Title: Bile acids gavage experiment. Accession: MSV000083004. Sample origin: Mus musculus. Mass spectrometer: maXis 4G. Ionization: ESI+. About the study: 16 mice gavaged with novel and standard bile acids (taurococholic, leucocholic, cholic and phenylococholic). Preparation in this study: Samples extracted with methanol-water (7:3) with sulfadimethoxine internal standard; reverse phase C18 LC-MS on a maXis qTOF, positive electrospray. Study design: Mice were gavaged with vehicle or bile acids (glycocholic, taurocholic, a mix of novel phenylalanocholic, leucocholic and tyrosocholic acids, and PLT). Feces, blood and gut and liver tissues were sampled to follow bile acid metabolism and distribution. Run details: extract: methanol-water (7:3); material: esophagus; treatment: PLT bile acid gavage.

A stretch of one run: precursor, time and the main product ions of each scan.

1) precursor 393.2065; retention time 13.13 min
189.042 11
191.027 6
219.151 6
277.134 5
279.120 7
333.164 7
333.205 8
336.179 5
337.190 11
391.217 10
393.209 100

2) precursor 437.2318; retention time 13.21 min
149.023 4
152.060 4
154.974 4
171.107 5
184.889 18
197.077 5
209.073 7
223.095 4
235.133 4
237.111 7
240.920 6
247.087 4
262.861 5
309.131 4
349.160 4
379.170 5
435.292 4
437.236 100

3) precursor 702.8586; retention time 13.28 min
90.981 3
158.966 23
184.074 13
226.953 100
227.954 4
228.951 3
294.938 3
362.924 16
430.920 4

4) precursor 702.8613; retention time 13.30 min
90.984 4
158.965 12
184.076 8
185.078 2
226.902 3
226.951 100
227.954 3
294.942 7
339.288 2
362.925 13
430.920 4

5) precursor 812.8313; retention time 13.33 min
146.982 8
159.969 4
164.012 3
184.073 100
185.076 10
200.952 10
207.999 10
226.948 5
280.898 4
336.921 10
350.856 4
404.922 5
430.871 4
472.925 4
622.494 4
673.580 4
701.774 4
741.312 3

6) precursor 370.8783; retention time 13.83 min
188.979 17
226.889 20
229.919 26
247.933 25
254.887 51
256.927 16
269.940 21
270.927 19
275.887 14
276.906 43
292.915 15
294.911 18
310.909 37
312.910 20
316.932 16
328.925 30
354.884 100
368.888 47
